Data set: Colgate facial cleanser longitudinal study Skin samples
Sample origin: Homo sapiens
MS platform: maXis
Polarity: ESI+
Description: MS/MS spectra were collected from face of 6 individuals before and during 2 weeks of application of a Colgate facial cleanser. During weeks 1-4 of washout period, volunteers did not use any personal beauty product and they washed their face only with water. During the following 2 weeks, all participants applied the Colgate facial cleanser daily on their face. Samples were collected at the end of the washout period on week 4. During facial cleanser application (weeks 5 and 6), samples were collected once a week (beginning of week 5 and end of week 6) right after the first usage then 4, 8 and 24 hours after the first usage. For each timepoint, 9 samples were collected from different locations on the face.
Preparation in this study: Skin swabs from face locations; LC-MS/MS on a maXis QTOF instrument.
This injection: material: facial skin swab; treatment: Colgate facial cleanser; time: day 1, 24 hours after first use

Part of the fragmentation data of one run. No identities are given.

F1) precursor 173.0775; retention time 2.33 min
> 173.0773   1000
> 97.9667   260
> 113.9860   254
> 155.1080   221
> 137.0965   208
> 116.9877   199
> 157.1158   157

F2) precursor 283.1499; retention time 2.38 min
> 283.1527   1000
> 265.1445   278
> 99.0379   113
> 267.2263   109
> 182.1545   104
> 247.2420   87
> 263.2320   85
> 265.2132   75
> 205.0906   74
> 178.0930   73

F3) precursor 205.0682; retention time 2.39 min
> 99.0059   1000
> 205.0704   574
> 175.0213   369
> 187.0963   328
> 81.0319   72
> 188.1310   70
> 187.1349   60
> 113.0617   55
> 141.0864   54
> 171.1066   49

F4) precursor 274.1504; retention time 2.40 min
> 91.0385   1000
> 259.1543   190
> 213.1495   188
> 255.1768   185
> 187.1224   180
> 147.0813   170
> 137.0616   165
> 239.1615   165
> 87.0454   163
> 95.0878   160

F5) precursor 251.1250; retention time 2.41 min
> 251.1286   1000
> 97.0980   143
> 153.0237   107
> 208.0593   101
> 214.1921   101
> 190.1327   97
> 129.0432   82
> 233.1601   77
> 207.2203   70
> 173.0975   68

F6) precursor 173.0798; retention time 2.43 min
> 173.0805   1000
> 148.9743   179
> 113.0629   151
> 150.0133   139
> 158.0133   114
> 131.0874   108
> 137.0602   102
> 127.0359   99
> 75.0725   45
> 83.0449   43

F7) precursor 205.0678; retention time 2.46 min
> 99.0052   1000
> 205.0700   517
> 187.0951   282
> 175.0194   214
> 169.0879   93
> 176.0243   87
> 100.0104   79
> 189.1202   73
> 81.0309   56
> 109.1032   53

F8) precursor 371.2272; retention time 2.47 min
> 371.2274   1000
> 133.0842   439
> 221.1428   393
> 327.1922   312
> 120.0809   243
> 187.1107   237
> 253.1350   224
> 307.1437   209
> 222.1054   206
> 369.2131   206

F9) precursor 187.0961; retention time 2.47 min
> 187.0985   1000
> 141.0897   354
> 160.1105   265
> 169.1090   225
> 83.0854   219
> 96.0923   205
> 151.1120   199
> 169.0891   182
> 151.0780   166
> 181.0311   156

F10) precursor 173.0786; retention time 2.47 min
> 173.0770   1000
> 127.0784   187
> 131.0517   179
> 112.0849   170
> 113.0223   156
> 143.9931   147
> 156.1076   61

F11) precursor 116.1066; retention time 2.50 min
> 116.1064   1000
> 113.9620   131

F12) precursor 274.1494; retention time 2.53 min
> 91.0384   1000
> 241.1478   251
> 259.1477   231
> 197.0987   187
> 141.0949   171
> 196.1045   158
> 257.1348   158
> 221.1127   149
> 123.0417   140
> 233.0778   135

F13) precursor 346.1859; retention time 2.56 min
> 107.0496   1000
> 149.0997   284
> 180.0881   180
> 275.1311   165
> 233.1197   153
> 150.1037   144
> 193.0543   136
> 163.0761   115
> 276.1271   115
> 330.1761   115

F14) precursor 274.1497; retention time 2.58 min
> 91.0400   1000
> 259.1469   283
> 243.0865   239
> 87.0445   215
> 258.0806   201
> 159.9994   198
> 189.1323   198
> 145.0487   182
> 217.0918   177
> 149.1343   168

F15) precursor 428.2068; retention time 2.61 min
> 251.1330   1000
> 428.2077   616
> 279.1131   438
> 201.0895   424
> 114.0963   299
> 116.0752   299
> 104.1129   288
> 298.1904   260
> 181.0925   249
> 309.1771   246

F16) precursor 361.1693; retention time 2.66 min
> 163.0757   1000
> 211.0745   245
> 331.1616   230
> 225.0865   189
> 207.1042   154
> 309.1104   148
> 189.0864   129
> 359.2256   129
> 221.0989   105
> 345.1328   104

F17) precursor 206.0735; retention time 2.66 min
> 99.0068   1000
> 171.1005   363
> 175.0239   174
> 187.0961   133
> 178.0517   104
> 149.0932   97
> 189.0609   83
> 170.1259   76
> 161.1232   62
> 189.0878   51

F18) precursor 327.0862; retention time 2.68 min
> 327.0891   1000
> 175.0406   452
> 325.1401   222
> 253.0828   205
> 309.1104   176
> 211.0757   149
> 233.1000   147
> 309.1783   145
> 215.1460   137
> 311.1591   133

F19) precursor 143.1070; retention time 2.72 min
> 125.0969   1000
> 143.1080   902
> 97.0999   249
> 79.0543   116
> 127.0686   112
> 83.0839   100
> 126.1020   74
> 125.8316   33

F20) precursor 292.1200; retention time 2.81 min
> 292.1238   1000
> 275.1490   399
> 171.1022   358
> 122.0268   319
> 275.1160   236
> 212.1855   222
> 274.1156   219
> 207.9850   212
> 185.0822   201
> 275.2583   198

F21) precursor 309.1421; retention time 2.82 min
> 307.1573   1000
> 275.1468   628
> 211.0816   592
> 277.0905   505
> 174.1379   357
> 139.0533   316
> 277.2199   291
> 177.0524   286
> 179.1079   286
> 149.0597   281

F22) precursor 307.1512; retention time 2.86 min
> 307.1503   1000
> 289.1650   424
> 249.1078   183
> 93.0726   170
> 189.0183   139
> 261.1127   139
> 272.1664   130
> 271.1544   124
> 179.1064   120
> 265.0749   118

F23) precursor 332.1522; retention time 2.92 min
> 149.0589   1000
> 277.1187   302
> 313.1415   253
> 199.0731   229
> 211.0717   227
> 150.0645   182
> 295.1977   167
> 249.1323   159
> 107.0556   151
> 295.1261   141

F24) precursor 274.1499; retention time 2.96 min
> 91.0372   1000
> 156.0950   314
> 237.2285   302
> 229.0439   298
> 186.1094   290
> 251.9972   286
> 107.0713   282
> 111.0437   254
> 122.0712   250
> 253.0137   234

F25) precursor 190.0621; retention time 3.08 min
> 190.0633   1000
> 125.0980   691
> 97.1020   626
> 171.1015   308
> 99.9433   111
> 157.0798   93
> 99.0067   85
> 130.0350   85
> 153.0900   82
> 85.0943   79

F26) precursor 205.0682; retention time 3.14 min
> 99.0069   1000
> 175.0196   644
> 189.1147   434
> 125.0962   191
> 169.0846   166
> 188.1414   149
> 186.1172   141
> 125.0541   134
> 173.0601   123
> 165.1025   117

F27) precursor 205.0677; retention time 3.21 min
> 99.0053   1000
> 205.0707   774
> 175.0204   273
> 117.0131   97
> 189.1088   79
> 176.0221   74
> 87.1006   60
> 107.0857   60
> 129.1108   54
> 89.0621   50

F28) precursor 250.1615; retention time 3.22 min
> 215.1290   1000
> 125.0977   207
> 169.1191   195
> 189.1069   178
> 233.1362   176
> 169.1587   169
> 216.1271   142
> 233.1889   135
> 217.1354   133
> 185.1064   125

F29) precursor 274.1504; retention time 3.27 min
> 91.0405   1000
> 239.1279   526
> 241.1472   464
> 274.1489   459
> 182.0691   362
> 256.1748   314
> 133.1026   295
> 100.0747   290
> 173.0501   280
> 233.0814   280

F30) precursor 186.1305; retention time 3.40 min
> 163.1176   1000
> 186.1277   522
> 153.0916   230
> 99.0585   192
> 153.0546   189
> 111.0768   164
> 164.1176   154
